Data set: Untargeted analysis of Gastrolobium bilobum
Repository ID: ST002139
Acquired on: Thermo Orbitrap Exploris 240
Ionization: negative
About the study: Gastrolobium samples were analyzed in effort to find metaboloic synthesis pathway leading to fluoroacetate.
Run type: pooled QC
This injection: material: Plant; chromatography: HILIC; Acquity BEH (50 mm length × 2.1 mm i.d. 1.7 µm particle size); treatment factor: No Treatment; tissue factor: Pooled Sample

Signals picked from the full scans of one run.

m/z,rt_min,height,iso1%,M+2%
275.0718,1.63,1.1e5,-,-
249.9422,1.63,1.0e5,-,-
175.9418,1.63,6.4e4,-,-
145.9236,1.63,6.4e4,-,-
129.9758,1.63,6.1e4,-,-
100.9336,1.63,6.6e5,-,-
283.1035,1.63,2.3e5,-,-
127.0262,1.63,1.7e5,-,-
321.9034,1.63,1.0e5,-,-
255.9268,1.63,6.8e4,-,-
210.9313,1.63,6.7e4,-,-
210.9691,1.63,5.5e4,-,-
172.9579,1.63,5.1e4,-,-
213.8798,1.63,5.5e5,-,-
170.8708,1.63,4.9e5,-,-
172.8678,1.63,3.5e5,-,-
215.8766,1.63,2.4e5,-,-
359.8773,1.63,2.0e5,-,-
173.8287,1.63,1.7e5,-,-
357.8801,1.63,1.6e5,-,-
325.8622,1.63,1.2e5,-,-
144.9774,1.63,1.1e5,-,-
101.9338,1.63,8.5e4,-,-
315.8335,1.64,6.5e5,-,-
102.9568,1.64,1.1e5,-,-
216.1435,1.64,9.3e4,-,-
267.8478,1.64,6.6e5,-,-
301.8631,1.64,5.9e5,-,-
265.8861,1.64,2.1e5,-,-
92.9278,1.64,1.8e5,-,-
192.9002,1.64,1.6e5,-,-
319.8264,1.64,1.6e5,-,-
269.8443,1.64,1.3e5,-,-
98.9719,1.64,1.2e5,-,-
295.8739,1.64,1.1e5,-,-
239.8519,1.64,7.9e4,-,-
184.8684,1.64,3.1e5,-,-
241.8485,1.64,8.6e4,-,-
217.8657,1.64,5.2e5,-,-
215.1401,1.64,5.6e5,-,-
